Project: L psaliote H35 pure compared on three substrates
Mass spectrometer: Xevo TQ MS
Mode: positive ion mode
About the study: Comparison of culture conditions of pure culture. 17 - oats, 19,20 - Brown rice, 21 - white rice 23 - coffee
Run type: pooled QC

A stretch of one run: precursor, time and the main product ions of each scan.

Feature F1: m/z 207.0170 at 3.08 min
-----
193.048 100
166.064 35
192.096 26
192.069 25
165.054 23
164.144 22
188.066 22
190.088 20
191.029 19
181.098 19
189.072 18
192.035 18
151.040 17
194.108 17
193.093 17
163.039 17
179.084 16
188.111 16
193.072 15
189.057 15
164.066 14
119.050 13
174.043 13
163.114 12
-----

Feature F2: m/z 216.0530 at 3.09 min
-----
201.077 100
200.070 81
190.090 57
201.040 49
173.065 42
200.038 40
187.087 39
174.077 37
198.062 35
188.109 35
169.079 34
174.057 33
199.076 33
202.084 32
173.079 32
141.010 31
176.067 31
200.059 29
160.076 27
122.060 24
202.051 23
189.103 21
189.049 20
124.993 20
150.055 20
175.095 19
105.069 18
169.064 17
143.084 17
201.055 16
201.104 16
77.038 16
-----

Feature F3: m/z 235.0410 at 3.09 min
-----
195.091 100
206.080 78
218.042 61
220.058 51
219.079 48
219.025 44
193.101 44
190.085 40
206.123 38
219.103 36
221.094 35
192.093 34
95.048 31
164.106 31
217.095 31
218.075 30
219.056 29
217.052 28
219.144 27
109.033 26
206.113 25
-----

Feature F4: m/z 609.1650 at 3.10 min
-----
609.172 100
591.162 51
285.124 35
257.129 20
592.162 17
303.136 15
452.098 13
242.119 13
286.126 10
547.172 9
510.103 9
164.069 7
573.150 7
499.089 7
204.065 5
548.165 5
492.094 4
497.073 4
593.169 3
258.133 3
406.092 3
574.152 3
453.101 3
563.165 2
545.158 2
566.160 2
594.158 2
180.065 2
481.078 2
578.138 2
592.230 2
243.117 2
154.087 2
428.097 2
304.142 2
176.074 2
-----

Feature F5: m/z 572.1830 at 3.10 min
-----
539.167 100
540.167 43
354.097 27
382.090 21
541.164 9
296.095 8
383.101 7
493.158 7
355.101 6
477.120 5
553.185 5
326.101 5
356.108 5
511.171 5
384.106 4
440.102 4
294.075 4
539.231 4
440.085 4
521.158 4
478.132 4
135.045 4
477.143 4
284.086 3
541.193 3
554.240 3
441.104 3
310.092 3
268.095 3
556.190 3
433.145 3
295.079 3
556.169 3
378.065 3
555.231 3
536.157 3
-----

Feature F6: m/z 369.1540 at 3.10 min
-----
341.102 100
323.092 87
351.088 48
338.147 38
352.118 36
354.135 33
167.032 27
175.074 26
295.096 26
354.113 26
342.110 25
352.082 23
229.086 22
296.097 21
350.144 20
313.117 20
312.124 20
353.122 18
267.099 17
298.106 17
313.101 17
314.108 16
309.113 16
352.149 15
323.177 15
147.084 14
201.099 13
277.088 13
250.070 13
326.109 13
-----

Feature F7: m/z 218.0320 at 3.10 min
-----
201.047 100
201.068 75
203.079 65
173.073 52
202.052 52
190.081 49
192.100 47
202.087 40
191.071 39
200.036 34
189.056 34
141.006 33
204.068 33
175.071 32
161.058 31
200.106 30
218.035 30
203.033 29
189.100 28
180.061 28
201.085 26
191.088 25
190.123 24
158.064 23
203.064 23
200.083 22
160.079 22
174.061 22
162.121 21
-----

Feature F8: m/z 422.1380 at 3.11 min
-----
392.168 100
391.136 93
404.157 71
390.178 69
392.136 62
406.176 62
283.105 53
405.150 48
311.096 47
405.212 44
406.146 41
393.153 40
264.124 40
379.161 40
393.126 40
403.154 39
378.176 39
278.053 38
380.174 38
394.175 37
404.135 37
126.089 33
405.185 33
362.180 31
380.114 30
390.154 29
389.180 29
407.031 27
405.123 27
250.062 26
406.210 26
-----

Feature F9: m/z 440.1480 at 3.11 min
-----
273.123 100
396.190 57
258.135 53
422.169 52
257.128 47
275.140 46
274.128 26
379.149 20
341.111 19
397.194 19
259.143 15
424.183 15
423.178 13
313.116 11
243.111 10
398.205 10
285.120 10
394.174 9
425.178 9
276.144 9
379.171 6
423.148 6
378.180 6
135.045 6
302.122 6
407.153 6
204.087 6
339.100 5
219.104 5
424.145 5
239.115 5
368.194 5
342.116 5
426.153 5
343.125 5
-----

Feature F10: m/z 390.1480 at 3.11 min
-----
359.137 100
278.116 98
372.154 79
344.240 77
373.135 77
329.151 60
374.179 50
120.081 48
362.158 46
371.161 44
276.085 42
373.173 40
308.216 39
277.072 38
360.143 38
373.079 37
376.114 35
374.137 33
375.104 33
258.078 32
375.156 32
374.074 32
281.074 31
154.082 30
374.115 30
244.103 29
-----

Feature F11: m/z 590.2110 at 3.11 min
-----
590.220 100
573.150 47
574.152 13
545.158 10
574.241 7
492.093 5
557.212 5
558.194 5
375.139 5
559.186 5
561.241 5
530.166 4
573.214 4
476.192 4
574.192 4
493.090 4
572.173 4
559.239 4
475.175 4
575.199 4
547.255 3
364.131 3
560.192 3
458.095 3
529.159 3
322.127 3
557.245 3
575.270 3
546.147 3
531.161 3
332.106 3
476.155 3
288.127 3
460.144 3
285.123 3
572.218 3
-----

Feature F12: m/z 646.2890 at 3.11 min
-----
646.294 100
614.269 43
615.262 26
502.172 21
140.070 10
273.123 10
628.285 10
629.188 10
628.210 9
627.253 8
305.150 8
503.174 8
457.211 8
630.202 7
596.259 7
291.128 7
457.183 7
629.245 6
616.245 6
357.099 5
515.203 5
613.230 5
616.276 5
500.186 5
471.204 5
443.169 5
485.187 5
602.211 5
627.213 5
376.116 5
135.048 5
614.146 5
630.266 4
548.267 4
154.088 4
631.240 4
-----

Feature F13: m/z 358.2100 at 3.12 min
-----
312.254 100
294.242 62
340.246 47
137.060 40
358.207 37
342.094 29
327.124 24
340.160 24
341.103 22
340.119 22
313.258 20
151.040 18
342.133 16
341.128 16
328.121 15
293.146 15
315.125 15
340.083 14
343.135 14
344.144 14
313.112 14
339.138 13
339.103 12
343.109 11
312.121 11
298.111 11
343.168 11
241.050 10
295.234 10
-----

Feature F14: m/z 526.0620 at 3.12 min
-----
509.053 100
510.058 26
491.044 13
511.046 12
467.044 8
484.073 4
393.202 4
509.198 4
135.044 4
200.131 4
508.139 4
508.190 3
468.046 3
396.116 3
508.216 3
510.249 3
510.162 3
262.099 3
482.182 2
463.051 2
491.254 2
306.132 2
483.207 2
507.177 2
154.094 2
492.050 2
354.107 2
491.232 2
326.017 2
-----

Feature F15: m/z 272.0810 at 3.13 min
-----
256.096 100
230.115 80
257.101 71
231.106 64
109.064 57
257.043 50
213.091 48
230.079 47
257.067 46
244.096 45
254.087 41
256.133 39
245.078 36
232.100 35
245.132 35
228.104 33
258.076 32
255.114 31
203.105 30
255.062 28
253.138 27
186.053 27
255.096 27
245.116 25
242.073 24
217.081 23
162.053 23
-----

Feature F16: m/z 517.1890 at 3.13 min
-----
499.088 100
500.090 27
481.077 26
517.185 19
135.044 16
484.213 15
201.017 13
453.078 9
501.197 9
501.098 9
500.186 8
499.217 7
154.088 7
425.042 7
327.143 7
231.067 7
483.094 6
498.197 6
463.063 6
229.050 6
500.220 6
482.087 5
502.161 5
257.049 5
466.164 5
237.111 5
485.189 5
417.136 5
140.071 5
357.138 5
346.137 5
193.048 5
324.087 5
488.190 5
262.106 5
487.224 4
-----

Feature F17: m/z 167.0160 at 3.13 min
-----
140.049 100
165.069 94
141.067 89
154.075 81
127.056 59
153.071 56
152.061 46
128.057 22
126.052 21
155.056 16
125.951 15
123.044 14
161.079 14
151.038 13
142.063 12
126.042 12
139.040 12
127.048 11
139.057 11
116.054 10
108.083 10
143.063 10
152.042 10
149.028 9
146.070 8
115.049 8
-----

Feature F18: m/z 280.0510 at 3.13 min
-----
201.047 100
169.048 23
261.075 17
202.049 17
180.140 16
265.093 13
266.085 10
182.118 9
237.089 9
265.049 9
222.106 7
173.049 7
263.054 7
262.074 6
252.103 6
264.110 6
264.077 6
237.158 6
262.100 6
236.071 6
261.122 6
-----

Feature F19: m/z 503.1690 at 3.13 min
-----
463.111 100
486.103 91
465.110 48
486.159 47
274.105 42
487.108 36
488.144 35
486.133 35
484.178 34
488.194 30
487.145 30
407.041 29
388.116 24
135.042 24
485.257 24
295.141 23
262.105 23
486.192 22
458.160 22
474.172 22
488.094 22
150.063 21
357.103 21
488.221 21
473.130 21
154.087 21
446.191 21
386.096 21
464.123 20
485.127 20
461.126 20
343.123 20
-----

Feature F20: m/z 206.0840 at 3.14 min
-----
206.080 100
177.057 9
178.085 6
189.059 6
188.071 5
164.060 5
167.061 4
192.092 4
179.088 4
165.066 3
163.089 3
181.063 3
179.071 3
189.078 3
167.076 3
166.076 3
164.075 3
147.046 3
187.034 3
193.073 3
191.034 2
164.045 2
192.064 2
190.078 2
193.096 2
178.032 2
169.062 2
161.056 2
-----

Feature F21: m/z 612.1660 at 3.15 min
-----
499.087 100
596.260 81
500.089 25
329.150 24
597.260 20
481.076 14
311.139 14
514.219 13
497.191 13
612.172 10
594.159 8
431.218 7
578.248 7
154.085 6
501.096 6
479.184 5
453.078 5
482.080 5
330.153 4
483.179 4
498.195 4
297.125 3
201.018 3
471.095 3
595.160 3
355.165 3
425.049 3
515.231 3
231.065 3
463.061 3
500.200 2
432.215 2
315.132 2
180.062 2
277.070 2
425.084 2
-----

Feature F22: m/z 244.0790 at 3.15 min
-----
231.087 100
229.113 82
202.090 61
228.058 55
230.121 55
216.100 50
230.106 49
215.076 45
229.099 41
229.080 40
81.069 39
217.095 39
201.095 36
229.056 32
230.044 31
204.100 31
200.166 31
91.054 30
227.107 29
203.071 29
154.090 28
173.066 27
228.074 27
190.085 26
227.071 26
-----

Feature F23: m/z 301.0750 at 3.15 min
-----
273.124 100
259.105 32
284.058 31
262.197 29
274.125 23
270.115 21
283.107 20
284.090 17
284.125 16
286.106 15
231.113 13
285.074 13
258.111 13
242.120 12
287.137 12
228.105 11
255.110 10
282.115 8
192.066 7
259.133 7
244.100 7
283.057 7
285.100 7
164.072 7
273.072 7
167.071 7
188.068 6
260.136 6
-----

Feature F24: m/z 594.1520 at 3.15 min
-----
409.053 100
522.139 96
481.076 90
483.094 88
154.088 53
504.133 41
394.031 36
578.253 35
391.044 33
297.123 32
507.115 31
465.078 27
578.169 27
523.147 27
483.073 26
425.086 26
484.098 25
486.130 24
482.078 23
576.148 21
577.157 20
288.124 20
164.072 19
311.140 19
566.167 18
476.126 17
325.071 17
502.112 16
410.062 16
579.241 16
407.042 16
311.057 15
315.137 15
575.258 15
109.067 14
479.187 14
-----

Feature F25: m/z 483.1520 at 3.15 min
-----
338.064 100
466.179 84
469.162 82
465.173 63
468.168 63
144.066 61
468.128 53
466.150 47
236.088 44
385.087 41
383.074 35
135.043 27
306.133 27
339.080 26
451.148 25
469.083 25
163.042 25
285.074 25
285.099 24
241.091 23
354.128 23
112.037 23
453.173 22
422.208 22
467.176 22
467.139 21
464.188 20
385.103 20
-----

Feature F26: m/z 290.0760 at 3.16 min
-----
274.106 100
243.178 90
290.077 77
244.112 64
271.059 43
232.097 40
230.101 36
246.115 35
87.044 31
272.125 28
273.123 27
183.158 25
245.108 24
271.173 24
244.181 24
272.091 22
275.113 19
276.232 18
120.079 16
229.163 15
272.068 15
275.097 14
248.092 14
233.101 13
244.136 13
-----

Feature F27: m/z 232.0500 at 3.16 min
-----
204.102 100
176.105 73
214.084 64
175.077 48
195.089 45
218.043 44
217.072 43
190.089 40
215.084 37
216.066 36
216.107 32
138.054 30
160.074 29
191.066 27
217.044 27
190.063 26
195.074 26
130.063 25
192.102 24
162.056 22
221.049 21
193.045 21
188.147 21
204.069 20
-----

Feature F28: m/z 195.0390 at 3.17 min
-----
138.066 100
180.065 28
110.073 8
139.068 7
177.055 7
167.086 4
-----

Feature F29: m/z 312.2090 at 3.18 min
-----
175.039 100
295.061 86
296.131 80
270.114 79
296.099 77
294.108 75
312.213 72
295.111 69
297.086 63
296.259 62
294.236 59
293.085 58
271.102 58
297.121 56
283.058 55
295.142 52
269.103 45
267.117 43
254.077 41
284.121 41
294.172 40
295.092 38
270.169 38
283.111 37
-----

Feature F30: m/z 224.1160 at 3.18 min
-----
224.120 100
164.145 43
182.083 42
210.086 39
185.069 38
198.088 34
199.072 32
206.083 28
207.071 27
193.047 26
209.095 25
210.108 25
197.094 23
137.095 22
200.073 22
183.032 21
182.150 21
165.070 20
167.073 20
183.073 20
155.067 18
183.085 18
206.045 17
178.069 17
142.908 17
183.061 16
208.091 16
211.073 15
-----

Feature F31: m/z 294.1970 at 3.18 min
-----
276.122 100
87.044 46
277.125 29
280.099 5
269.078 5
278.121 5
207.111 5
276.072 5
279.092 4
277.077 4
279.118 3
241.083 3
188.072 3
278.100 3
251.110 3
266.080 3
251.140 3
268.091 3
277.098 3
267.072 3
253.089 3
234.041 3
208.097 2
268.127 2
190.087 2
208.111 2
181.090 2
-----

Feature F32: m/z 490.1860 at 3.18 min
-----
472.197 100
262.107 88
154.083 81
135.044 71
253.105 63
472.150 56
475.149 54
377.137 53
86.097 50
474.212 49
473.167 45
471.168 44
288.121 41
420.133 36
473.201 34
376.133 34
430.179 33
474.172 31
109.069 28
275.083 28
211.100 28
472.099 27
338.107 27
453.169 26
295.094 26
461.170 26
475.233 25
229.116 25
-----

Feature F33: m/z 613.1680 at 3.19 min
-----
499.087 100
500.090 36
481.076 17
501.094 10
482.078 7
596.257 6
201.017 6
594.165 5
453.080 5
471.093 5
397.056 4
154.086 3
463.067 3
407.038 3
597.266 3
425.050 3
502.108 3
257.043 3
597.216 3
231.062 3
203.033 3
229.051 2
578.250 2
595.169 2
538.218 2
483.082 2
517.093 2
454.097 2
613.162 2
425.089 2
298.103 2
520.123 2
566.165 1
175.039 1
444.090 1
277.071 1
-----

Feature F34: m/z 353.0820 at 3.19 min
-----
335.096 100
309.131 100
221.081 99
336.117 75
338.100 54
337.120 52
277.103 49
249.073 47
307.112 44
334.124 44
338.127 41
335.141 38
337.073 38
310.100 35
310.136 35
325.114 34
295.101 32
158.088 31
296.119 31
294.105 29
338.071 28
338.147 28
339.129 27
-----

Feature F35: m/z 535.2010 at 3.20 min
-----
518.188 100
351.082 96
478.136 72
519.181 71
519.223 63
135.045 59
154.085 51
517.207 50
288.122 49
437.087 49
180.067 46
520.211 42
490.139 41
379.081 40
516.151 37
175.042 34
520.162 34
352.083 33
502.151 33
519.141 32
488.185 32
306.133 31
520.078 31
262.105 31
212.093 30
311.093 30
359.109 30
151.101 29
140.070 28
360.115 28
323.087 28
297.071 28
166.049 28
517.160 28
518.274 28
193.087 27
-----

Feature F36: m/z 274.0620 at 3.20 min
-----
259.107 100
256.098 89
178.086 63
261.097 62
216.102 62
232.152 51
255.064 48
257.095 48
258.080 42
232.132 41
230.087 40
229.074 37
244.097 34
231.107 34
229.099 32
166.051 30
255.110 29
234.108 27
232.097 27
245.132 26
257.076 25
233.048 25
190.085 24
123.043 24
257.055 24
-----

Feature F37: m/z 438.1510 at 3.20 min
-----
422.141 100
420.147 92
423.132 83
420.183 79
423.166 72
422.172 72
406.151 70
263.134 51
421.145 51
406.126 49
255.112 47
324.118 45
420.120 44
323.089 41
405.145 40
393.184 40
354.158 39
408.168 39
419.223 38
282.074 38
327.087 38
422.112 38
420.102 38
223.100 37
397.118 36
395.165 36
379.139 36
-----

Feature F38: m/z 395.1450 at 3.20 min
-----
250.108 100
205.061 84
331.130 68
363.154 59
284.077 51
377.125 49
369.098 49
378.134 48
237.087 44
351.081 39
362.177 38
379.136 35
367.086 35
380.149 32
362.159 30
379.064 27
251.109 27
378.180 24
364.160 23
178.105 23
238.067 22
354.138 21
377.163 20
232.122 20
381.097 19
379.096 19
351.098 19
380.114 18
381.144 18
297.083 17
-----

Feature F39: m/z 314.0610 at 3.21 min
-----
255.088 100
298.100 95
296.086 88
273.096 76
298.051 61
296.124 61
299.091 56
298.153 53
256.094 48
271.090 46
271.138 43
297.094 42
296.105 39
299.062 39
268.095 38
297.123 36
299.130 34
272.128 31
254.082 31
299.148 30
298.181 27
296.150 26
272.099 26
286.118 25
273.160 25
271.109 25
297.070 24
269.120 24
175.037 24
-----

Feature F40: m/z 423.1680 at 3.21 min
-----
390.150 100
277.067 62
278.102 62
391.184 40
391.154 39
405.209 33
408.146 31
405.146 27
408.103 26
404.111 25
394.093 24
279.105 24
406.146 20
406.204 19
407.150 18
250.105 17
135.047 17
86.096 16
307.133 16
406.165 15
407.122 15
394.130 15
306.130 14
379.079 14
353.074 14
292.120 14
288.121 14
266.136 14
405.172 13
364.119 13
407.089 13
392.158 13
-----
